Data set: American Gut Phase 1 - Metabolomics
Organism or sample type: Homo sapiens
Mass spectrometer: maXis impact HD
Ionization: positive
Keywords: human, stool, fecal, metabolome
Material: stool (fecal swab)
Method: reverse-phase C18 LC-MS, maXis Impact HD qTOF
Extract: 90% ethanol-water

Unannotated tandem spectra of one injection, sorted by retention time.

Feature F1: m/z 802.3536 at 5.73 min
m/z & Abundance \\
361.0820 & 9999 \\
362.0892 & 5219 \\
802.3607 & 3542 \\
770.3362 & 1007 \\
363.0887 & 813 \\
771.3376 & 777 \\
379.0964 & 752 \\
332.2271 & 619 \\
242.2863 & 570 \\
333.0854 & 570 \\
171.1212 & 558 \\
147.1177 & 534 \\
264.0930 & 534 \\
351.0989 & 510 \\

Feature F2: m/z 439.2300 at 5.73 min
m/z & Abundance \\
439.2340 & 9999 \\
379.2065 & 2453 \\
437.2463 & 1710 \\
437.2012 & 1003 \\
82.8767 & 929 \\
85.0968 & 799 \\
380.2286 & 781 \\
259.1675 & 725 \\
319.1879 & 688 \\
377.1919 & 669 \\
215.0800 & 613 \\
189.1714 & 576 \\
259.2125 & 576 \\
400.6721 & 558 \\

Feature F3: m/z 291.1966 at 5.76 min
m/z & Abundance \\
249.1878 & 9999 \\
291.1922 & 5058 \\
219.1364 & 1686 \\
233.1584 & 1258 \\
191.1078 & 922 \\
203.1407 & 787 \\
250.1846 & 764 \\
167.1424 & 539 \\
141.1612 & 517 \\
175.1140 & 472 \\
234.1582 & 472 \\
289.1812 & 449 \\

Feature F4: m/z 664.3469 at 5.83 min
m/z & Abundance \\
227.1800 & 9999 \\
587.3089 & 3906 \\
347.2265 & 2785 \\
287.2006 & 2167 \\
609.2917 & 2012 \\
547.2911 & 1992 \\
143.0889 & 1760 \\
171.1205 & 1683 \\
157.1035 & 1644 \\
228.1789 & 1644 \\
527.2851 & 1625 \\
549.2646 & 1605 \\
607.3038 & 1528 \\
133.0957 & 1470 \\

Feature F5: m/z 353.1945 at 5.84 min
m/z & Abundance \\
353.1972 & 9999 \\
95.0837 & 1645 \\
93.0690 & 1581 \\
294.1749 & 1451 \\
192.1845 & 1322 \\
109.0625 & 1032 \\
313.2967 & 1032 \\
81.0703 & 1000 \\
109.1056 & 968 \\
191.1797 & 968 \\
293.1639 & 871 \\
83.0112 & 839 \\
169.0143 & 774 \\
292.1972 & 774 \\

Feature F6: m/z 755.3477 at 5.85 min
m/z & Abundance \\
753.3683 & 9999 \\
755.3499 & 8456 \\
635.3046 & 2026 \\
693.3514 & 1457 \\
695.3201 & 1356 \\
157.0977 & 1005 \\
731.3226 & 1005 \\
751.5049 & 1005 \\
515.2671 & 904 \\
634.3144 & 854 \\
439.8152 & 804 \\
385.1759 & 787 \\
371.1684 & 637 \\
636.3136 & 637 \\

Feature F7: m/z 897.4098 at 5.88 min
m/z & Abundance \\
897.4066 & 9999 \\
837.3897 & 1826 \\
477.2533 & 1795 \\
538.2701 & 1703 \\
894.4910 & 1640 \\
265.1651 & 1455 \\
895.4073 & 1424 \\
717.3381 & 1393 \\
657.3453 & 1362 \\
777.3601 & 1207 \\
839.3592 & 1177 \\
413.2378 & 1146 \\
503.4836 & 1146 \\
810.2651 & 1114 \\

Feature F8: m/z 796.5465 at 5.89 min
m/z & Abundance \\
796.5459 & 9999 \\
119.0836 & 784 \\
443.2851 & 753 \\
573.1901 & 565 \\
792.5807 & 565 \\
393.2006 & 549 \\
678.3900 & 533 \\
587.2758 & 517 \\
728.4827 & 517 \\
794.0561 & 517 \\
437.1821 & 502 \\
371.1751 & 470 \\
341.0720 & 454 \\
680.4792 & 454 \\

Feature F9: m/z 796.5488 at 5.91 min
m/z & Abundance \\
796.5468 & 9999 \\
792.8318 & 587 \\
540.3232 & 467 \\
737.4012 & 419 \\
214.1150 & 407 \\
793.0438 & 407 \\
91.0649 & 395 \\
145.0896 & 395 \\
133.0861 & 383 \\
748.8661 & 383 \\
794.4866 & 383 \\
163.1104 & 359 \\
207.1228 & 359 \\
298.2817 & 359 \\

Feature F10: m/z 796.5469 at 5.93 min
m/z & Abundance \\
796.5468 & 9999 \\
793.4850 & 669 \\
121.0609 & 480 \\
454.2858 & 471 \\
793.5546 & 471 \\
437.2586 & 443 \\
371.1688 & 389 \\
749.9615 & 353 \\
792.9676 & 353 \\
619.3843 & 335 \\
141.1343 & 326 \\
372.1184 & 317 \\
287.1065 & 299 \\
177.1120 & 290 \\

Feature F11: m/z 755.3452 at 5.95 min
m/z & Abundance \\
753.4975 & 9999 \\
755.3448 & 8940 \\
753.3701 & 2303 \\
695.3165 & 1639 \\
635.3000 & 890 \\
696.3281 & 874 \\
253.1919 & 804 \\
636.3067 & 507 \\
455.2415 & 448 \\
171.1183 & 394 \\
515.2783 & 394 \\
313.2353 & 361 \\
254.1998 & 334 \\
575.2820 & 334 \\

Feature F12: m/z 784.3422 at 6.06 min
m/z & Abundance \\
347.1048 & 9999 \\
784.3431 & 7724 \\
754.3356 & 4465 \\
348.1076 & 4101 \\
362.1161 & 3327 \\
163.1118 & 2990 \\
151.0754 & 2500 \\
755.3322 & 2429 \\
781.3939 & 1755 \\
161.0942 & 1489 \\
752.3058 & 1474 \\
349.1163 & 1433 \\
153.0896 & 1377 \\
147.1163 & 1306 \\

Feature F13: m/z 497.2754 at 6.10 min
m/z & Abundance \\
223.1231 & 9999 \\
179.1441 & 8681 \\
236.1550 & 8491 \\
495.2749 & 7925 \\
254.1016 & 7549 \\
403.0168 & 7549 \\
109.0683 & 6793 \\
387.2200 & 6793 \\
446.2699 & 6793 \\
221.1178 & 6417 \\
437.2119 & 6417 \\
283.1264 & 6036 \\
382.9057 & 5851 \\
184.0695 & 5470 \\

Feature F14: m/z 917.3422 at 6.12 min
m/z & Abundance \\
577.1355 & 9999 \\
578.1382 & 3554 \\
193.0510 & 1470 \\
149.0236 & 1128 \\
579.1394 & 830 \\
385.0910 & 696 \\
580.1474 & 312 \\
159.1167 & 227 \\
386.0867 & 209 \\

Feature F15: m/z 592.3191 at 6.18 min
m/z & Abundance \\
301.1558 & 9999 \\
180.1020 & 2717 \\
303.1685 & 2462 \\
302.1575 & 1693 \\
466.2323 & 890 \\
592.3207 & 585 \\
177.1137 & 570 \\
299.1402 & 555 \\
273.1576 & 491 \\
304.1701 & 450 \\
467.2392 & 416 \\
181.1013 & 381 \\
133.0852 & 364 \\
89.0593 & 303 \\

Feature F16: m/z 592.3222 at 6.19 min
m/z & Abundance \\
301.1548 & 9999 \\
303.1704 & 3269 \\
180.1017 & 1878 \\
302.1577 & 1739 \\
466.2356 & 1362 \\
592.3208 & 760 \\
304.1725 & 665 \\
273.1594 & 657 \\
89.0591 & 635 \\
133.0838 & 401 \\
181.1040 & 397 \\
177.1140 & 374 \\
214.1442 & 242 \\
299.1397 & 233 \\

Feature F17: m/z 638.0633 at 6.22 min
m/z & Abundance \\
638.0586 & 9999 \\
89.0591 & 9472 \\
133.0857 & 7094 \\
177.1130 & 6269 \\
636.0736 & 5419 \\
247.2054 & 4021 \\
85.0996 & 3752 \\
291.2314 & 3493 \\
636.4029 & 2737 \\
221.1374 & 2715 \\
451.2273 & 2595 \\
188.1037 & 2556 \\
127.1470 & 2423 \\
124.0808 & 2345 \\

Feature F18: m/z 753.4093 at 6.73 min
m/z & Abundance \\
753.4031 & 9999 \\
751.4253 & 2247 \\
751.5258 & 2088 \\
693.3785 & 2068 \\
694.3818 & 970 \\
573.3366 & 831 \\
633.3696 & 795 \\
453.2983 & 652 \\
513.3176 & 564 \\
634.3619 & 456 \\
133.0973 & 364 \\
312.2726 & 339 \\
572.3683 & 334 \\
201.1609 & 303 \\

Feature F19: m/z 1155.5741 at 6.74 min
m/z & Abundance \\
1155.5604 & 9999 \\
1153.5833 & 4902 \\
1093.5477 & 1535 \\
1035.4967 & 1274 \\
1151.5491 & 1095 \\
1096.5428 & 997 \\
855.4189 & 964 \\
1095.5435 & 915 \\
855.4564 & 898 \\
1034.5187 & 898 \\
795.4277 & 817 \\
183.1160 & 801 \\
675.3657 & 735 \\
916.4666 & 702 \\

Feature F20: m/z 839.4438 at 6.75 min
m/z & Abundance \\
839.4475 & 9999 \\
837.4666 & 4287 \\
777.4533 & 1918 \\
599.3599 & 1608 \\
779.4282 & 1495 \\
539.3376 & 1452 \\
147.1184 & 1312 \\
780.4374 & 1086 \\
597.3781 & 1072 \\
719.3979 & 875 \\
718.4216 & 861 \\
720.3909 & 846 \\
835.4366 & 776 \\
117.0695 & 748 \\

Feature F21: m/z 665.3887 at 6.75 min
m/z & Abundance \\
663.4663 & 9999 \\
607.3470 & 6645 \\
665.3891 & 6347 \\
487.2990 & 3076 \\
547.3254 & 2588 \\
663.3799 & 2042 \\
121.1029 & 1609 \\
605.3632 & 1553 \\
427.2835 & 1455 \\
608.3445 & 1455 \\
585.3594 & 1371 \\
548.3256 & 1244 \\
485.3141 & 1189 \\
606.3679 & 1077 \\

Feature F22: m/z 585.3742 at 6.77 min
m/z & Abundance \\
585.3732 & 9999 \\
582.3287 & 8368 \\
583.3491 & 2956 \\
462.2926 & 2186 \\
402.2675 & 2060 \\
177.1130 & 1936 \\
89.0590 & 1918 \\
582.8968 & 1827 \\
522.3120 & 1649 \\
133.0859 & 1344 \\
521.3090 & 1219 \\
131.0692 & 1200 \\
254.1387 & 1093 \\
461.2888 & 1057 \\

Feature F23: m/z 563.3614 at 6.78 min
m/z & Abundance \\
563.3602 & 9999 \\
133.0854 & 2116 \\
561.3962 & 1936 \\
177.1100 & 1633 \\
89.0571 & 1432 \\
552.8745 & 1089 \\
561.0852 & 998 \\
123.1181 & 917 \\
155.1004 & 917 \\
560.8741 & 917 \\
221.1368 & 837 \\
188.1028 & 826 \\
445.2844 & 716 \\
255.1460 & 685 \\

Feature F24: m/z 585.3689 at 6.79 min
m/z & Abundance \\
582.3329 & 9999 \\
585.3721 & 6987 \\
583.3378 & 2126 \\
89.0598 & 1390 \\
574.3840 & 1319 \\
177.1096 & 1296 \\
254.1472 & 1086 \\
522.3094 & 1039 \\
232.1306 & 1016 \\
462.2896 & 900 \\
583.3996 & 888 \\
574.8906 & 864 \\
203.1803 & 841 \\
402.2731 & 829 \\

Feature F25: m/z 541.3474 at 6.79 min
m/z & Abundance \\
541.3454 & 9999 \\
133.0858 & 2234 \\
538.8678 & 1625 \\
89.0577 & 1302 \\
177.1113 & 1302 \\
530.3529 & 1117 \\
539.3727 & 1015 \\
539.3251 & 947 \\
254.1403 & 905 \\
530.8519 & 804 \\
341.1823 & 618 \\
102.0680 & 601 \\
199.1244 & 575 \\
188.1040 & 567 \\

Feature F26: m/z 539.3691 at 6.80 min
m/z & Abundance \\
177.1129 & 9999 \\
133.0835 & 9955 \\
530.3521 & 8188 \\
89.0599 & 7104 \\
539.3749 & 5248 \\
439.2516 & 4707 \\
333.1888 & 4389 \\
232.1315 & 3122 \\
439.7589 & 3122 \\
221.1423 & 3076 \\
531.3530 & 2942 \\
80.0546 & 2715 \\
188.1043 & 2671 \\
479.2462 & 2534 \\

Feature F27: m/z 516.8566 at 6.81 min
m/z & Abundance \\
89.0590 & 9999 \\
133.0860 & 6855 \\
508.3456 & 5361 \\
516.8606 & 3999 \\
232.1302 & 3029 \\
210.1140 & 2544 \\
221.1407 & 2524 \\
508.8494 & 2446 \\
254.1440 & 2350 \\
166.0911 & 1864 \\
199.1251 & 1767 \\
481.2539 & 1650 \\
333.1906 & 1456 \\
417.7442 & 1456 \\

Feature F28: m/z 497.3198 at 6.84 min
m/z & Abundance \\
495.2931 & 9999 \\
497.3198 & 9301 \\
435.2705 & 2990 \\
375.2507 & 2474 \\
89.0598 & 1359 \\
133.0851 & 1063 \\
486.8331 & 1057 \\
177.1126 & 981 \\
232.1329 & 778 \\
233.2252 & 772 \\
395.2210 & 772 \\
486.3174 & 610 \\
436.2710 & 575 \\
210.1159 & 558 \\

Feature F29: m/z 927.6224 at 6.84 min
m/z & Abundance \\
927.6235 & 9999 \\
925.4746 & 5346 \\
685.3875 & 939 \\
924.4998 & 939 \\
923.4933 & 935 \\
865.4514 & 682 \\
923.6605 & 682 \\
924.6808 & 596 \\
805.4379 & 478 \\
745.4161 & 464 \\
133.0879 & 395 \\
866.4539 & 364 \\
445.3036 & 333 \\
177.1100 & 329 \\

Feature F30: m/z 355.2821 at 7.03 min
m/z & Abundance \\
355.2804 & 9999 \\
331.3058 & 1700 \\
313.2915 & 1144 \\
95.0152 & 1027 \\
233.2362 & 543 \\
332.3124 & 543 \\
99.1248 & 513 \\
275.2501 & 454 \\
225.2086 & 440 \\
131.0893 & 396 \\
295.2775 & 366 \\
77.0050 & 352 \\
127.0936 & 337 \\
110.1055 & 323 \\

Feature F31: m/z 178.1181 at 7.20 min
m/z & Abundance \\
119.0516 & 9999 \\
120.0561 & 3677 \\
158.9587 & 3234 \\
161.0595 & 3234 \\
159.0665 & 3088 \\

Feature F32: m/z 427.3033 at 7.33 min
m/z & Abundance \\
427.3040 & 9999 \\
166.0869 & 2534 \\
120.0789 & 1440 \\
167.0905 & 297 \\
425.3580 & 242 \\
425.3119 & 183 \\
151.1459 & 178 \\
200.0555 & 163 \\
135.1148 & 153 \\
207.1329 & 134 \\
119.0855 & 129 \\
123.1143 & 129 \\
109.1004 & 114 \\
310.2346 & 114 \\

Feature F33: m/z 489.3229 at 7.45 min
m/z & Abundance \\
489.3244 & 9999 \\
89.0598 & 1518 \\
373.2155 & 1510 \\
133.0894 & 1300 \\
478.3360 & 895 \\
487.3227 & 701 \\
232.1329 & 540 \\
456.3190 & 498 \\
177.1082 & 447 \\
478.8305 & 447 \\
403.3159 & 371 \\
195.2163 & 363 \\
487.4005 & 354 \\
254.1390 & 304 \\

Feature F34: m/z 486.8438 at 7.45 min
m/z & Abundance \\
177.1151 & 9999 \\
133.0866 & 9701 \\
478.3292 & 7597 \\
287.1907 & 5097 \\
232.1379 & 5000 \\
102.0679 & 4899 \\
375.2014 & 4599 \\
315.7371 & 4499 \\
89.0567 & 4099 \\
479.3614 & 4099 \\
85.1038 & 3899 \\
164.1091 & 3798 \\
471.3479 & 3798 \\
478.8200 & 3701 \\

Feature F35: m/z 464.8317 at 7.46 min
m/z & Abundance \\
144.0750 & 9999 \\
117.0917 & 9901 \\
456.3257 & 9701 \\
188.0702 & 9403 \\
133.0860 & 8612 \\
351.7024 & 7031 \\
99.1167 & 6137 \\
254.1435 & 5839 \\
463.2993 & 5146 \\
351.2104 & 4257 \\
405.2878 & 3564 \\
166.0912 & 3464 \\
210.1127 & 3266 \\
223.0623 & 3266 \\

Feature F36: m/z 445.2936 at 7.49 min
m/z & Abundance \\
445.2932 & 9999 \\
443.3303 & 1496 \\
315.9194 & 1260 \\
85.1011 & 1155 \\
437.2292 & 1102 \\
443.3022 & 1076 \\
427.3635 & 1050 \\
98.9851 & 997 \\
89.0618 & 945 \\
290.2572 & 918 \\
265.0317 & 814 \\
442.7868 & 814 \\
82.9439 & 787 \\
151.0957 & 761 \\

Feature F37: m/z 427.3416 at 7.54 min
m/z & Abundance \\
427.3400 & 9999 \\
425.2845 & 5849 \\
173.1588 & 1101 \\
322.3047 & 895 \\
85.0301 & 619 \\
157.0973 & 619 \\
288.2757 & 528 \\
149.1354 & 504 \\
161.1353 & 504 \\
77.0381 & 459 \\
225.0525 & 436 \\
389.2050 & 436 \\

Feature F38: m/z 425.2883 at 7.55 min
m/z & Abundance \\
425.2826 & 9999 \\
321.2454 & 870 \\
285.1851 & 586 \\
379.3438 & 550 \\
288.1692 & 533 \\
119.0825 & 479 \\
109.1007 & 462 \\
317.2567 & 462 \\
206.1249 & 444 \\
417.9753 & 409 \\
394.3103 & 391 \\
397.1521 & 391 \\
423.2611 & 391 \\
380.4192 & 373 \\

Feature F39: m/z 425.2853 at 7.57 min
m/z & Abundance \\
425.2873 & 9999 \\
109.1029 & 937 \\
95.0841 & 909 \\
187.0684 & 909 \\
80.9482 & 881 \\
111.1104 & 852 \\
131.0865 & 795 \\
303.1586 & 682 \\
111.0442 & 654 \\
405.3560 & 654 \\
314.2198 & 597 \\
423.2007 & 597 \\
195.0371 & 568 \\
238.1250 & 568 \\

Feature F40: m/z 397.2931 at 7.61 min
m/z & Abundance \\
397.2939 & 9999 \\
275.2050 & 558 \\
184.0796 & 496 \\
395.2494 & 403 \\
339.2944 & 388 \\
395.2144 & 372 \\
379.1723 & 341 \\
382.3191 & 341 \\
271.1580 & 310 \\
393.4304 & 279 \\
395.3780 & 263 \\
107.0854 & 248 \\

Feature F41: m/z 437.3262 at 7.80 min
m/z & Abundance \\
437.3243 & 9999 \\
98.9835 & 7758 \\
116.9948 & 678 \\
267.1723 & 553 \\
260.1426 & 410 \\
191.1800 & 401 \\
175.1170 & 321 \\
377.3042 & 294 \\
151.1445 & 259 \\
344.1170 & 250 \\
435.3159 & 250 \\
109.1016 & 241 \\
267.2086 & 241 \\
179.1052 & 214 \\

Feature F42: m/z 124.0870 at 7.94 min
m/z & Abundance \\
124.0859 & 9999 \\
123.0946 & 1803 \\
123.0703 & 263 \\
122.7031 & 203 \\
123.6592 & 193 \\

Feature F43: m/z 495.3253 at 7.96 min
m/z & Abundance \\
495.3242 & 9999 \\
311.2933 & 6811 \\
493.3497 & 3391 \\
312.3004 & 1250 \\
89.0586 & 977 \\
80.0539 & 920 \\
219.2139 & 905 \\
133.0840 & 876 \\
433.3494 & 776 \\
98.9788 & 747 \\
431.4604 & 618 \\
272.2050 & 503 \\
317.3182 & 503 \\
283.1743 & 489 \\

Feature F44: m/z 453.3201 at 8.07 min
m/z & Abundance \\
453.3170 & 9999 \\
98.9834 & 1440 \\
251.2023 & 401 \\
379.3163 & 379 \\
267.1829 & 368 \\
341.2849 & 368 \\
116.9986 & 336 \\
186.1927 & 314 \\
185.1969 & 292 \\
395.2199 & 292 \\
167.1836 & 282 \\
433.3718 & 282 \\
89.0556 & 238 \\
428.1189 & 238 \\

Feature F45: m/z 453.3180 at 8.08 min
m/z & Abundance \\
453.3213 & 9999 \\
98.9862 & 936 \\
137.1300 & 715 \\
138.0786 & 587 \\
239.2370 & 550 \\
351.2632 & 550 \\
149.0985 & 514 \\
277.0928 & 514 \\
395.2994 & 495 \\
267.1643 & 477 \\
217.1983 & 440 \\
221.1426 & 440 \\
451.2031 & 404 \\
350.3505 & 367 \\

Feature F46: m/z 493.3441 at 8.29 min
m/z & Abundance \\
493.3494 & 9999 \\
98.9843 & 2617 \\
433.3414 & 2060 \\
491.3613 & 1824 \\
83.0840 & 1288 \\
434.3459 & 1116 \\
111.1205 & 987 \\
374.3152 & 923 \\
436.3432 & 837 \\
491.2875 & 837 \\
340.0714 & 773 \\
87.0426 & 751 \\
375.3634 & 751 \\
317.3231 & 708 \\

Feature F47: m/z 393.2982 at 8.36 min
m/z & Abundance \\
393.2966 & 9999 \\
149.0232 & 3044 \\
391.2988 & 781 \\
167.0323 & 468 \\
375.9896 & 368 \\
285.2596 & 345 \\
215.0435 & 334 \\
321.1549 & 256 \\
189.1636 & 245 \\
227.1953 & 234 \\
163.0557 & 212 \\
377.3138 & 212 \\
228.1070 & 201 \\

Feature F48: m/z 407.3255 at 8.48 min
m/z & Abundance \\
98.9842 & 9999 \\
405.3232 & 3149 \\
405.1567 & 1215 \\
116.9940 & 1160 \\
123.1148 & 939 \\
331.2394 & 884 \\
300.2906 & 746 \\
242.2018 & 635 \\
80.9725 & 552 \\
331.3305 & 552 \\
235.1124 & 442 \\

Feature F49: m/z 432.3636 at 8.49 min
m/z & Abundance \\
98.9841 & 9999 \\
152.0707 & 975 \\
430.2516 & 650 \\
214.9990 & 620 \\
165.0875 & 591 \\
191.1117 & 576 \\
99.1153 & 532 \\
165.0635 & 532 \\
80.9738 & 473 \\
135.0813 & 473 \\
198.0152 & 473 \\
432.3587 & 473 \\
107.0917 & 443 \\
164.0769 & 428 \\

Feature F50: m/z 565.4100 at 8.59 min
m/z & Abundance \\
565.4023 & 9999 \\
282.2801 & 3967 \\
311.3044 & 3132 \\
310.3072 & 2390 \\
117.0935 & 1623 \\
167.1443 & 998 \\
175.1437 & 835 \\
99.0779 & 812 \\
553.3379 & 812 \\
563.3736 & 788 \\
87.0418 & 765 \\
284.2870 & 765 \\
253.0743 & 742 \\
176.1023 & 719 \\

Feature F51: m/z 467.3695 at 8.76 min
m/z & Abundance \\
467.3726 & 9999 \\
465.3988 & 421 \\
95.0860 & 370 \\
421.3513 & 370 \\
98.9837 & 355 \\
424.3865 & 244 \\
86.0944 & 236 \\
201.1260 & 236 \\
137.0938 & 214 \\
173.0195 & 214 \\
380.2440 & 214 \\
386.2953 & 214 \\
149.0190 & 200 \\
207.1013 & 200 \\

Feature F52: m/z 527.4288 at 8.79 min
m/z & Abundance \\
527.4261 & 9999 \\
345.3499 & 1487 \\
525.3754 & 1339 \\
345.3719 & 1266 \\
124.0860 & 1027 \\
525.4264 & 954 \\
525.2531 & 752 \\
525.3383 & 715 \\
195.0918 & 624 \\
525.2850 & 605 \\
525.5232 & 605 \\
203.1824 & 587 \\
108.0837 & 550 \\
241.1557 & 550 \\

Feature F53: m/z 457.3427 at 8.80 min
m/z & Abundance \\
457.3387 & 9999 \\
455.3310 & 1456 \\
294.0923 & 709 \\
212.1323 & 651 \\
97.0992 & 594 \\
191.0852 & 575 \\
117.0932 & 498 \\
134.0914 & 498 \\
289.1564 & 479 \\
81.0688 & 460 \\
256.2644 & 460 \\
455.4565 & 421 \\
161.1448 & 364 \\
215.2212 & 345 \\

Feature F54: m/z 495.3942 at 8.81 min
m/z & Abundance \\
98.9837 & 9999 \\
435.3589 & 1822 \\
267.1724 & 1776 \\
457.3445 & 799 \\
436.3654 & 450 \\
116.9940 & 435 \\
377.3770 & 419 \\
160.9762 & 395 \\
437.3868 & 395 \\
493.2308 & 318 \\
175.1493 & 310 \\
493.5479 & 271 \\
397.0952 & 256 \\
138.9749 & 248 \\

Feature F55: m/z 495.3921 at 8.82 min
m/z & Abundance \\
98.9839 & 9999 \\
267.1677 & 1546 \\
435.3574 & 1164 \\
116.9944 & 757 \\
457.3432 & 473 \\
268.1805 & 232 \\
437.3799 & 222 \\

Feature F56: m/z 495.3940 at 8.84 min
m/z & Abundance \\
98.9843 & 9999 \\
435.3588 & 2030 \\
267.1714 & 1929 \\
116.9933 & 1020 \\
436.3646 & 536 \\
457.3573 & 372 \\
268.1845 & 224 \\

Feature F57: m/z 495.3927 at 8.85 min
m/z & Abundance \\
98.9836 & 9999 \\
435.3580 & 1528 \\
267.1695 & 1446 \\
436.3648 & 508 \\
457.3423 & 452 \\
268.1766 & 287 \\
116.9963 & 260 \\

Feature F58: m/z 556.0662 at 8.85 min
m/z & Abundance \\
124.0878 & 9999 \\
175.1340 & 1865 \\
117.0908 & 1598 \\
233.1713 & 1490 \\
123.0908 & 939 \\
186.1224 & 886 \\
215.1434 & 671 \\
149.1392 & 577 \\
545.3652 & 577 \\
99.0458 & 564 \\
487.3311 & 564 \\
125.1354 & 550 \\
137.1391 & 550 \\
195.8060 & 537 \\

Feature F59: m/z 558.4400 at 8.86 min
m/z & Abundance \\
124.0872 & 9999 \\
117.0915 & 1798 \\
186.1254 & 1723 \\
98.9826 & 724 \\
175.1306 & 666 \\
137.1106 & 458 \\
123.0919 & 449 \\
439.3752 & 416 \\
125.0865 & 383 \\
303.3164 & 308 \\
81.0682 & 291 \\
157.1069 & 283 \\
129.1071 & 275 \\
539.3603 & 275 \\

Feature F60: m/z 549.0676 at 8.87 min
m/z & Abundance \\
175.1329 & 9999 \\
117.0913 & 6591 \\
233.1743 & 5292 \\
146.1151 & 3540 \\
157.1255 & 1753 \\
547.3523 & 1623 \\
545.8896 & 1363 \\
118.0922 & 1266 \\
114.0863 & 1169 \\
107.0802 & 1071 \\
546.4915 & 1071 \\
163.1103 & 1006 \\
77.0582 & 974 \\
101.0980 & 974 \\

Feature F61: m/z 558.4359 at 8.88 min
m/z & Abundance \\
124.0863 & 9999 \\
125.0842 & 1514 \\
117.0906 & 1257 \\
126.0647 & 859 \\
195.8046 & 818 \\
166.1261 & 613 \\
556.5364 & 572 \\
163.1503 & 552 \\
98.9874 & 542 \\
81.0309 & 501 \\
175.1324 & 501 \\
302.7137 & 470 \\
521.4330 & 440 \\
108.0843 & 429 \\

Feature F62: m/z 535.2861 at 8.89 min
m/z & Abundance \\
282.2798 & 9999 \\
198.9096 & 6908 \\
101.0729 & 3484 \\
253.0412 & 1817 \\
98.9834 & 1697 \\
477.3011 & 1697 \\
533.3846 & 1545 \\
196.9163 & 1515 \\
268.2978 & 1394 \\
532.3948 & 1363 \\
533.3567 & 1302 \\
365.1123 & 1152 \\
299.3028 & 1121 \\
421.2125 & 1061 \\

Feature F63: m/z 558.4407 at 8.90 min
m/z & Abundance \\
124.0870 & 9999 \\
98.9841 & 1775 \\
123.0917 & 1360 \\
126.0654 & 1337 \\
556.4248 & 1056 \\
555.4180 & 944 \\
186.1165 & 865 \\
279.2331 & 854 \\
435.3551 & 674 \\
273.1826 & 640 \\
108.0854 & 506 \\
117.0966 & 494 \\
125.0676 & 449 \\
81.0299 & 416 \\

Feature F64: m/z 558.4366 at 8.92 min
m/z & Abundance \\
124.0868 & 9999 \\
126.0656 & 1942 \\
123.0897 & 1214 \\
125.0868 & 868 \\
435.3581 & 514 \\
169.1440 & 411 \\
117.0912 & 383 \\
549.0378 & 345 \\
233.1545 & 336 \\
447.3073 & 336 \\
556.3715 & 336 \\
377.1958 & 327 \\
126.0918 & 308 \\
115.0769 & 280 \\

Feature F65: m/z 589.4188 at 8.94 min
m/z & Abundance \\
589.4207 & 9999 \\
421.2340 & 3542 \\
98.9851 & 1771 \\
175.1387 & 1426 \\
179.1143 & 1382 \\
253.0450 & 1231 \\
310.3110 & 1166 \\
393.2974 & 1058 \\
347.3739 & 1037 \\
266.9998 & 972 \\
447.2915 & 972 \\
327.3378 & 950 \\
587.4703 & 886 \\
146.1151 & 799 \\

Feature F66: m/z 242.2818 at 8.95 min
m/z & Abundance \\
242.2841 & 9999 \\
85.1004 & 1167 \\
136.0844 & 398 \\
202.1075 & 373 \\
174.1056 & 348 \\
182.1207 & 286 \\

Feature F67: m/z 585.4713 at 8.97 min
m/z & Abundance \\
585.4711 & 9999 \\
117.0930 & 2453 \\
186.1266 & 2226 \\
175.1333 & 1670 \\
582.5797 & 1484 \\
244.1661 & 1402 \\
558.0078 & 1134 \\
583.4503 & 969 \\
311.3012 & 928 \\
583.5985 & 845 \\
283.2790 & 784 \\
215.1442 & 742 \\
280.3058 & 742 \\
529.4050 & 721 \\

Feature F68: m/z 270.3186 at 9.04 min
m/z & Abundance \\
270.3166 & 9999 \\
88.0415 & 359 \\
190.0948 & 359 \\
202.1074 & 321 \\
165.1614 & 295 \\
231.1513 & 295 \\
210.0772 & 270 \\
228.0883 & 257 \\
268.2476 & 205 \\

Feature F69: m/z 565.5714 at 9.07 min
m/z & Abundance \\
565.5729 & 9999 \\
282.2790 & 8866 \\
310.3104 & 6703 \\
117.0913 & 4323 \\
563.3674 & 2351 \\
309.3276 & 1756 \\
562.3250 & 1676 \\
233.1732 & 1432 \\
175.1320 & 1405 \\
281.2899 & 1378 \\
283.2714 & 1271 \\
115.0681 & 1243 \\
351.3399 & 1243 \\
327.3403 & 1216 \\

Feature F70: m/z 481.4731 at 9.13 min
m/z & Abundance \\
98.9846 & 9999 \\
282.2786 & 6386 \\
479.3250 & 5610 \\
435.3589 & 3647 \\
226.2127 & 2702 \\
245.2278 & 1284 \\
253.2796 & 1216 \\
254.2464 & 1182 \\
271.2625 & 1149 \\
222.1547 & 1081 \\
195.1212 & 1047 \\
359.3611 & 1047 \\
100.9844 & 1014 \\
280.1934 & 980 \\

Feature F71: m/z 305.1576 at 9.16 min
m/z & Abundance \\
305.1551 & 9999 \\
80.0504 & 2893 \\
208.1760 & 1702 \\
137.1385 & 1659 \\
303.1420 & 1489 \\
303.1746 & 1446 \\
97.0528 & 893 \\

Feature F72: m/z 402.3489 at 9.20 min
m/z & Abundance \\
402.3509 & 9999 \\
137.0587 & 7817 \\
177.0888 & 4855 \\
163.0772 & 2561 \\
136.0517 & 1737 \\
138.0674 & 1225 \\
149.0934 & 1025 \\
121.0644 & 913 \\
348.0022 & 802 \\
178.0914 & 779 \\
191.1098 & 757 \\
257.1015 & 690 \\
105.0709 & 557 \\
400.3007 & 557 \\

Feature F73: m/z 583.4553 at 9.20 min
m/z & Abundance \\
583.4540 & 9999 \\
581.4128 & 704 \\
175.1327 & 515 \\
117.0907 & 424 \\
282.2850 & 409 \\
563.5365 & 409 \\
558.0175 & 356 \\
401.4162 & 348 \\
115.0728 & 326 \\
262.7095 & 303 \\
245.9404 & 295 \\
240.1566 & 288 \\
371.2118 & 280 \\
581.9133 & 280 \\

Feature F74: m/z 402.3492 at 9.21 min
m/z & Abundance \\
402.3494 & 9999 \\
137.0605 & 4375 \\
177.0909 & 3247 \\
138.0652 & 1680 \\
163.0733 & 1177 \\
178.0964 & 958 \\
136.0534 & 868 \\
149.0610 & 674 \\
192.1221 & 593 \\
162.0696 & 519 \\
359.2981 & 446 \\
400.2802 & 398 \\
275.2109 & 325 \\
81.0466 & 292 \\

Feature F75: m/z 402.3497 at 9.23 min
m/z & Abundance \\
402.3499 & 9999 \\
177.0896 & 2619 \\
137.0590 & 2441 \\
138.0672 & 1429 \\
136.0526 & 1377 \\
150.0667 & 656 \\
149.0602 & 513 \\
178.0980 & 513 \\
206.1344 & 326 \\
163.0821 & 265 \\
191.1059 & 217 \\
151.0730 & 209 \\
123.0425 & 204 \\
400.2734 & 182 \\

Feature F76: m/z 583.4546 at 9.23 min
m/z & Abundance \\
583.4552 & 9999 \\
581.9115 & 330 \\
133.0825 & 314 \\
98.9808 & 276 \\
175.1350 & 260 \\
581.3159 & 260 \\
563.5726 & 254 \\
99.1177 & 243 \\
233.1710 & 233 \\
580.5233 & 227 \\
342.8067 & 216 \\
299.1355 & 211 \\
395.2313 & 206 \\
124.0881 & 195 \\

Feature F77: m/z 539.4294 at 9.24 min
m/z & Abundance \\
539.4281 & 9999 \\
282.2808 & 1078 \\
537.5421 & 444 \\
281.3179 & 301 \\
109.0770 & 277 \\
537.4837 & 253 \\
299.3084 & 200 \\
255.2394 & 196 \\
369.1285 & 196 \\
519.2812 & 196 \\
537.4066 & 191 \\
327.2030 & 181 \\
537.2656 & 162 \\
154.0591 & 157 \\

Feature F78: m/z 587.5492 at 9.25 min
m/z & Abundance \\
587.5507 & 9999 \\
117.0887 & 1616 \\
584.4588 & 814 \\
586.0358 & 734 \\
233.1781 & 723 \\
175.1337 & 666 \\
545.3763 & 587 \\
149.1085 & 407 \\
558.0228 & 407 \\
225.0356 & 395 \\
489.3490 & 395 \\
99.0791 & 373 \\
92.0076 & 362 \\
101.0982 & 362 \\

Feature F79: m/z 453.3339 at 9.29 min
m/z & Abundance \\
453.3319 & 9999 \\
187.0383 & 4880 \\
98.9837 & 3091 \\
267.1758 & 748 \\
188.0423 & 543 \\
324.1944 & 408 \\
207.1454 & 396 \\
257.1265 & 396 \\
391.1370 & 363 \\
451.3772 & 351 \\
450.3723 & 294 \\
89.0587 & 283 \\
205.0429 & 283 \\
187.0032 & 260 \\

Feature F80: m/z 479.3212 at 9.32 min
m/z & Abundance \\
98.9842 & 9999 \\
479.3235 & 2810 \\
267.1722 & 2595 \\
435.3631 & 1708 \\
431.3579 & 1335 \\
436.3632 & 929 \\
432.3511 & 705 \\
116.9939 & 423 \\
437.3629 & 373 \\
100.9877 & 340 \\
193.0832 & 323 \\
366.1346 & 323 \\
113.1311 & 282 \\
85.1032 & 257 \\

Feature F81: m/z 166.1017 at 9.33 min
m/z & Abundance \\
166.0979 & 9999 \\
124.0863 & 7470 \\
125.0860 & 809 \\
125.0744 & 673 \\
82.0590 & 423 \\
83.0611 & 361 \\
123.0909 & 349 \\
84.0397 & 311 \\

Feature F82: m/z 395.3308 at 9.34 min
m/z & Abundance \\
395.3322 & 9999 \\
393.2115 & 2320 \\
81.0700 & 440 \\
281.2830 & 440 \\
89.0540 & 380 \\
335.8356 & 330 \\
211.1562 & 280 \\
163.0392 & 230 \\
195.1272 & 230 \\
177.1638 & 220 \\
227.1758 & 220 \\
247.0027 & 220 \\
292.2048 & 220 \\
228.1971 & 210 \\

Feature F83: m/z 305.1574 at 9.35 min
m/z & Abundance \\
305.1531 & 9999 \\
289.1370 & 962 \\
152.0708 & 874 \\
287.1334 & 816 \\
116.0791 & 729 \\
221.1813 & 729 \\
303.1421 & 729 \\
80.0520 & 612 \\
258.2719 & 583 \\
303.3184 & 554 \\

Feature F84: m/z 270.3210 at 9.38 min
m/z & Abundance \\
85.0974 & 9999 \\
230.1410 & 9388 \\
187.0929 & 5921 \\
211.9470 & 5712 \\
177.0969 & 5509 \\
188.1239 & 5101 \\
163.1438 & 4898 \\
171.0589 & 4490 \\
254.2396 & 3673 \\

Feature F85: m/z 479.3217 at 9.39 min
m/z & Abundance \\
98.9838 & 9999 \\
479.3207 & 4543 \\
431.3649 & 1496 \\
435.3638 & 1190 \\
432.3493 & 1163 \\
267.1719 & 1091 \\
436.3568 & 893 \\
167.0718 & 856 \\
116.9941 & 676 \\
311.1431 & 676 \\
100.9850 & 658 \\
283.1783 & 523 \\
268.1800 & 406 \\
129.0562 & 325 \\

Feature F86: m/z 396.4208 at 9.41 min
m/z & Abundance \\
396.4236 & 9999 \\
284.2982 & 894 \\
227.2046 & 644 \\
85.1014 & 626 \\
313.2826 & 626 \\
283.2546 & 554 \\
82.0719 & 537 \\
385.2699 & 501 \\
285.2935 & 483 \\
351.1619 & 483 \\
199.0808 & 447 \\
93.9313 & 429 \\
173.1798 & 411 \\
394.3419 & 411 \\

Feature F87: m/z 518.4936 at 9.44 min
m/z & Abundance \\
515.3537 & 9999 \\
518.4989 & 7675 \\
236.2349 & 4941 \\
84.0435 & 4360 \\
98.9816 & 4187 \\
516.3614 & 3576 \\
479.3259 & 2267 \\
262.2529 & 2239 \\
254.2507 & 1395 \\
280.2694 & 1337 \\
500.4219 & 1133 \\
501.4850 & 1105 \\
475.3596 & 1017 \\
309.1225 & 988 \\

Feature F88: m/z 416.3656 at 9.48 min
m/z & Abundance \\
416.3651 & 9999 \\
151.0755 & 5248 \\
191.1071 & 1462 \\
152.0813 & 812 \\
150.0670 & 774 \\
205.1213 & 694 \\
177.0903 & 495 \\
123.0814 & 397 \\
165.0913 & 388 \\
219.1392 & 253 \\
192.1126 & 239 \\
119.0817 & 219 \\
122.0752 & 204 \\
414.4384 & 158 \\

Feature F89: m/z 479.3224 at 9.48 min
m/z & Abundance \\
98.9838 & 9999 \\
479.3230 & 5390 \\
267.1748 & 1267 \\
431.3497 & 1166 \\
435.3639 & 841 \\
116.9942 & 718 \\
436.3554 & 650 \\
311.1363 & 448 \\
168.0736 & 392 \\
432.3640 & 381 \\
200.1997 & 370 \\
211.0821 & 325 \\
433.3569 & 303 \\
133.0841 & 291 \\

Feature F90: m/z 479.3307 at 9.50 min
m/z & Abundance \\
98.9838 & 9999 \\
479.3281 & 6801 \\
435.3608 & 1852 \\
267.1718 & 1750 \\
268.1708 & 516 \\
436.3589 & 496 \\
431.3460 & 455 \\
97.0993 & 405 \\
207.1006 & 395 \\
477.2673 & 374 \\
256.2712 & 324 \\
165.0495 & 304 \\
109.1013 & 283 \\
142.9484 & 243 \\

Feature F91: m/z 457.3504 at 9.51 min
m/z & Abundance \\
457.3461 & 9999 \\
455.3312 & 786 \\
188.0407 & 550 \\
107.0882 & 530 \\
326.1373 & 530 \\
80.9486 & 491 \\
454.3386 & 432 \\
289.1476 & 354 \\
445.2869 & 334 \\
